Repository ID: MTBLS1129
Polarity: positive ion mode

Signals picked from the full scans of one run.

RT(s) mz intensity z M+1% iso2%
114 102.046 1.9e4 - - -
114 131.049 1.6e4 1 12 -
114 119.073 1.5e4 - - -
114 267.029 1.5e4 - - -
114 93.070 1.3e4 1 10 -
114 333.990 1.2e4 - - -
114 204.034 1.1e4 - - -
114 77.039 1.0e4 - - -
114 188.068 1.0e4 - - -
114 120.870 7.9e3 - - -
114 247.128 6.8e3 - - -
114 453.063 5.9e3 - - -
114 117.056 5.4e3 - - -
114 391.092 5.3e3 - - -
114 654.099 4.6e3 1 33 -
114 210.051 4.0e3 - - -
114 107.049 3.7e3 - - -
114 246.206 3.7e3 - - -
114 534.190 3.6e3 - - -
114 467.078 2.8e3 - - -
115 339.066 3.8e3 - - -
115 279.092 7.6e3 - - -
115 550.116 5.8e3 1 26 -
115 294.538 4.1e3 - - -
115 491.583 2.9e3 - - -
115 152.056 1.8e4 - - -
115 314.047 4.5e3 - - -
115 629.133 4.2e3 1 22 -
115 476.039 3.6e3 - - -
116 112.050 1.1e4 - - -
116 573.142 9.3e3 1 23 -
116 462.101 8.8e3 1 18 -
116 589.136 7.4e3 - - -
116 629.142 4.2e3 1 22 -
116 306.550 3.0e3 - - -
116 659.241 2.7e3 - - -
116 367.149 1.5e4 1 20 -
116 306.053 1.3e4 - - -
116 336.070 1.7e4 - - -
116 440.088 4.0e3 2 30 -
116 617.202 3.6e3 - - -
116 315.057 2.9e3 - - -
117 257.975 5.5e3 - - -
117 176.555 4.2e3 - - -
117 401.215 4.1e3 - - -
117 382.221 3.9e3 - - -
117 459.597 3.6e3 2 43 -
117 116.052 3.3e3 - - -
117 274.965 2.7e3 - - -
118 240.102 1.2e4 - - -
118 262.083 6.7e3 - - -
118 218.977 4.5e3 - - -
118 195.960 3.5e3 - - -
118 451.601 2.6e3 - - -
118 488.234 1.6e4 1 22 -
118 342.166 7.9e3 1 23 -
118 574.127 7.8e3 - - -
119 236.073 9.3e3 - - -
119 305.085 7.7e3 - - -
119 231.910 5.1e3 - - -
119 328.693 3.4e3 - - -
119 145.005 2.8e3 - - -
119 408.220 3.3e3 - - -
119 328.698 3.1e3 - - -
119 137.047 3.0e3 - - -
119 282.119 2.7e3 - - -
120 257.975 5.5e3 - - -
120 546.807 6.2e3 1 23 -
120 365.542 5.6e3 3 34 -
121 198.941 2.0e4 - - -
121 188.919 1.2e4 - - -
121 88.021 1.2e4 - - -
121 77.038 1.0e4 - - -
121 151.035 1.0e4 - - -
121 100.111 9.1e3 - - -
121 350.834 8.7e3 - - -
121 229.143 3.8e3 - - -
121 216.951 3.0e3 - - -
121 236.070 9.8e3 - - -
121 126.991 4.8e3 - - -
121 218.974 4.6e3 - - -
121 374.879 4.3e3 - - -
121 241.979 4.1e3 - - -
121 339.068 3.1e3 - - -
122 389.240 3.5e3 - - -
122 112.006 3.1e3 - - -
122 348.099 2.7e3 - - -
122 120.080 1.2e4 - - -
123 272.933 6.2e3 - - -
123 247.128 1.1e4 - - -
123 201.124 3.7e3 - - -
123 255.598 3.2e3 - - -
123 376.170 1.5e4 1 17 -
123 472.238 1.1e4 - - -
123 358.159 4.2e3 - - -
123 195.960 3.3e3 - - -
123 273.058 3.1e3 - - -
123 207.565 2.9e3 - - -
124 311.123 5.5e3 - - -
124 145.002 3.1e3 - - -
124 295.126 1.0e4 1 18 -
125 360.201 8.9e3 3 67 -
125 239.969 4.9e3 - - -
126 236.073 8.4e3 - - -
126 302.193 3.2e3 - - -
126 508.777 3.6e3 - - -
127 220.117 7.5e3 - - -
127 218.974 4.7e3 - - -
127 281.151 3.1e3 - - -
127 118.123 6.8e3 - - -
128 262.130 1.7e4 - - -
128 272.936 6.4e3 - - -
128 218.977 5.0e3 - - -
128 424.214 2.7e3 2 61 -
128 334.111 3.7e3 - - -
128 258.097 2.7e3 - - -
128 384.113 1.5e4 - - -
128 310.175 3.6e3 - - -
129 424.195 3.8e3 2 52 -
129 145.000 2.9e3 - - -
129 201.123 7.9e3 - - -
129 229.118 6.1e3 - - -
129 449.225 3.5e3 - - -
129 456.244 2.8e3 1 42 -
130 245.647 6.4e3 - - -
130 223.109 5.1e3 - - -
130 185.023 7.8e3 - - -
130 274.965 3.3e3 - - -
130 145.004 2.9e3 - - -
130 232.154 4.8e3 - - -
131 236.070 8.3e3 - - -
131 243.133 5.5e3 - - -
131 339.073 2.7e3 - - -
131 296.174 2.7e3 - - -
131 302.121 2.9e3 - - -
132 408.887 3.1e3 - - -
132 207.111 1.1e4 - - -
132 272.933 7.1e3 - - -
132 147.035 3.7e3 - - -
132 282.907 2.7e3 - - -
132 410.727 2.6e3 - - -
132 128.019 1.5e4 - - -
132 201.044 4.5e3 - - -
133 278.027 2.6e3 - - -
133 378.202 5.4e3 - - -
133 126.991 5.2e3 - - -
133 378.460 4.2e3 - - -
133 503.939 4.1e3 - - -
133 334.160 4.0e3 1 33 -
133 239.969 5.5e3 - - -
133 482.759 5.0e3 - - -
133 262.130 3.1e3 - - -
134 70.013 5.8e3 - - -
134 365.712 4.3e3 2 46 -
134 472.758 2.8e3 - - -
134 256.954 2.7e3 - - -
134 202.013 5.4e3 - - -
134 302.195 2.0e4 - - -
134 485.360 8.9e3 1 30 -
134 236.073 8.1e3 - - -
134 272.936 6.8e3 - - -
134 585.286 2.9e3 - - -
135 220.026 3.0e3 - - -
135 139.018 1.0e4 - - -
135 218.151 8.4e3 - - -
135 169.045 4.6e3 - - -
135 241.976 3.1e3 - - -
135 415.260 2.7e3 2 42 -
136 391.227 1.2e4 3 59 -
136 257.979 5.9e3 - - -
136 145.005 3.2e3 - - -
136 218.974 4.9e3 - - -
136 229.152 4.2e3 - - -
136 213.115 2.7e3 - - -
136 129.979 4.5e3 - - -
137 257.975 5.9e3 - - -
137 467.240 3.5e3 - - -
137 181.072 8.5e3 - - -
137 176.557 4.5e3 - - -
137 301.075 3.4e3 - - -
137 157.083 2.8e3 - - -
137 500.921 7.5e3 3 73 -
138 220.023 2.8e3 - - -
138 262.133 6.7e3 - - -
138 360.018 3.5e3 - - -
138 136.062 1.1e4 - - -
138 320.078 6.6e3 1 19 -
138 588.820 5.9e3 - - -
138 589.069 4.7e3 - - -
138 353.219 3.4e3 - - -
138 375.187 2.7e3 - - -
138 571.060 5.2e3 - - -
138 570.808 3.8e3 2 114 -
138 400.462 3.0e3 - - -
138 543.805 2.7e3 - - -
138 761.069 2.6e3 - - -
139 544.060 2.9e3 - - -
139 569.318 6.4e3 - - -
139 257.979 5.5e3 - - -
139 551.561 5.4e3 - - -
